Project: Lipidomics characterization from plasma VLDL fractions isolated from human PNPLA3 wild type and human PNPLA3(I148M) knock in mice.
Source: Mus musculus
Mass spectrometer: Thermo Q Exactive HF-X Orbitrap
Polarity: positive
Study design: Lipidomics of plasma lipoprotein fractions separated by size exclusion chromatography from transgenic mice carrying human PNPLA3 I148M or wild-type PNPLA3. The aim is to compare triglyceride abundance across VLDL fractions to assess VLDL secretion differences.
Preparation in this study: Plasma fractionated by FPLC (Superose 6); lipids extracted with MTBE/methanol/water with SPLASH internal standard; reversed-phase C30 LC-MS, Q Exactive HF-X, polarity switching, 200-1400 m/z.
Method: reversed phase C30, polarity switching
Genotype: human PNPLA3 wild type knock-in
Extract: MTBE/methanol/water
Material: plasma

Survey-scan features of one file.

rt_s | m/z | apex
739 | 710.616 | 3.5e5
739 | 567.492 | 2.0e5
739 | 268.140 | 1.8e5
739 | 266.148 | 1.8e5
739 | 749.724 | 1.8e5
739 | 750.723 | 1.8e5
739 | 257.172 | 1.8e5
739 | 252.145 | 1.7e5
739 | 533.541 | 1.6e5
739 | 415.211 | 1.6e5
739 | 828.617 | 1.5e5
739 | 629.503 | 1.5e5
739 | 204.159 | 1.4e5
739 | 723.708 | 1.4e5
739 | 255.145 | 1.3e5
739 | 546.285 | 1.2e5
739 | 437.193 | 1.1e5
739 | 256.087 | 1.1e5
740 | 709.692 | 4.1e5
740 | 549.536 | 3.3e5
740 | 339.345 | 2.9e5
740 | 331.112 | 2.9e5
740 | 786.685 | 2.8e5
740 | 814.715 | 2.8e5
740 | 272.155 | 2.1e5
740 | 761.688 | 2.0e5
740 | 756.681 | 2.0e5
740 | 255.218 | 1.9e5
740 | 224.897 | 1.9e5
740 | 425.366 | 1.8e5
740 | 665.602 | 1.7e5
740 | 551.241 | 1.7e5
740 | 663.640 | 1.6e5
740 | 717.614 | 1.6e5
740 | 254.161 | 1.5e5
740 | 855.741 | 1.5e5
740 | 414.270 | 1.4e5
740 | 220.935 | 1.4e5
740 | 409.255 | 1.3e5
740 | 365.192 | 1.3e5
740 | 364.305 | 1.1e5
741 | 769.691 | 4.0e5
741 | 798.720 | 2.9e5
741 | 725.688 | 2.7e5
741 | 517.257 | 2.5e5
741 | 346.333 | 2.4e5
741 | 577.567 | 2.0e5
741 | 839.793 | 1.9e5
741 | 281.172 | 1.7e5
741 | 475.462 | 1.5e5
741 | 297.167 | 1.5e5
741 | 255.075 | 1.3e5
741 | 674.620 | 1.2e5
741 | 335.219 | 1.2e5
741 | 291.253 | 1.1e5
742 | 786.525 | 2.1e5
742 | 253.202 | 2.1e5
742 | 800.725 | 1.7e5
742 | 344.176 | 1.7e5
742 | 497.424 | 1.5e5
742 | 281.160 | 1.2e5
742 | 231.135 | 1.1e5
743 | 741.554 | 1.5e5
743 | 726.612 | 1.4e5
743 | 785.688 | 1.4e5
743 | 214.180 | 1.2e5
743 | 766.549 | 1.8e5
743 | 875.756 | 1.7e5
743 | 432.280 | 1.6e5
743 | 408.332 | 1.3e5
743 | 211.144 | 1.2e5
744 | 392.288 | 1.4e5
744 | 240.171 | 1.0e5
745 | 306.272 | 2.2e5
745 | 309.228 | 1.6e5
745 | 366.139 | 1.4e5
745 | 280.176 | 1.4e5
745 | 215.175 | 1.1e5
745 | 774.254 | 1.1e5
745 | 235.191 | 9.8e4
746 | 610.184 | 3.3e5
746 | 739.597 | 2.9e5
746 | 219.145 | 2.1e5
746 | 279.181 | 1.7e5
746 | 229.105 | 1.3e5
746 | 287.146 | 1.2e5
746 | 293.209 | 1.2e5
746 | 368.316 | 1.2e5
746 | 353.230 | 1.2e5
746 | 328.285 | 1.1e5
746 | 272.185 | 1.1e5
746 | 478.481 | 9.4e4
746 | 335.255 | 9.4e4
747 | 203.139 | 1.8e5
747 | 203.150 | 1.6e5
747 | 329.029 | 1.4e5
747 | 213.171 | 1.4e5
747 | 251.125 | 1.3e5
747 | 266.223 | 9.9e4
747 | 263.186 | 9.8e4
747 | 307.188 | 9.1e4
748 | 730.683 | 1.7e5
748 | 331.209 | 9.4e4
748 | 306.031 | 9.3e4
748 | 407.335 | 9.2e4
748 | 733.551 | 9.1e4
749 | 339.214 | 1.3e5
752 | 225.196 | 1.1e5
752 | 293.172 | 1.4e5
752 | 239.080 | 1.1e5
752 | 331.031 | 9.7e4
752 | 249.146 | 9.6e4
753 | 231.120 | 1.5e5
753 | 319.284 | 1.5e5
754 | 343.224 | 1.2e5
754 | 365.193 | 9.8e4
755 | 256.087 | 1.2e5
755 | 265.177 | 9.9e4
755 | 211.169 | 9.4e4
756 | 214.050 | 9.3e4
756 | 246.120 | 9.2e4
756 | 266.138 | 9.1e4
757 | 405.125 | 1.7e5
757 | 215.175 | 9.8e4
757 | 201.123 | 9.2e4
757 | 227.212 | 9.1e4
758 | 294.939 | 1.3e5
758 | 546.286 | 9.8e4
760 | 393.338 | 2.9e5
761 | 258.156 | 1.2e5
761 | 409.372 | 1.0e5
761 | 652.571 | 1.0e5
761 | 808.585 | 3.2e5
761 | 215.079 | 2.1e5
761 | 277.069 | 1.8e5
761 | 338.217 | 1.3e5
761 | 226.099 | 1.1e5
761 | 233.154 | 1.1e5
762 | 313.117 | 1.2e5
763 | 343.045 | 1.1e5
764 | 245.172 | 1.7e5
764 | 240.190 | 1.2e5
764 | 216.146 | 1.2e5
764 | 281.160 | 1.0e5
764 | 706.594 | 9.8e4
764 | 263.187 | 9.5e4
765 | 290.234 | 1.5e5
766 | 255.106 | 3.9e5
766 | 252.181 | 1.6e5
768 | 651.567 | 2.1e5
768 | 221.101 | 1.1e5
768 | 302.234 | 1.0e5
768 | 235.191 | 9.9e4
768 | 219.086 | 9.2e4
769 | 249.171 | 1.7e5
769 | 665.600 | 1.2e5
769 | 429.319 | 1.1e5
769 | 321.204 | 1.1e5
769 | 353.230 | 1.0e5
769 | 268.102 | 1.0e5
769 | 214.050 | 9.6e4
770 | 466.405 | 2.0e5
770 | 457.277 | 1.8e5
770 | 251.223 | 1.2e5
770 | 256.191 | 1.1e5
770 | 689.524 | 9.7e4
771 | 356.285 | 1.4e5
771 | 645.498 | 1.2e5
771 | 265.177 | 1.0e5
771 | 679.635 | 9.3e4
772 | 295.224 | 1.2e5
772 | 283.213 | 1.2e5
772 | 309.130 | 1.2e5
772 | 240.181 | 1.2e5
772 | 286.238 | 9.2e4
773 | 223.119 | 2.3e5
773 | 222.135 | 1.2e5
773 | 563.534 | 1.2e5
773 | 306.031 | 1.1e5
773 | 506.513 | 9.2e4
774 | 666.464 | 1.9e5
774 | 699.640 | 1.8e5
774 | 702.414 | 1.1e5
775 | 784.585 | 3.9e5
775 | 601.472 | 1.5e5
775 | 224.150 | 1.5e5
775 | 331.209 | 1.2e5
775 | 270.156 | 1.1e5
775 | 207.149 | 9.9e4
775 | 215.175 | 9.6e4
775 | 340.332 | 1.2e5
776 | 765.539 | 1.4e5
776 | 683.490 | 1.3e5
776 | 227.212 | 1.2e5
776 | 791.558 | 9.2e4
777 | 792.543 | 2.7e5
777 | 228.146 | 1.2e5
777 | 430.364 | 1.0e5
777 | 803.501 | 9.2e4
778 | 701.410 | 2.6e5
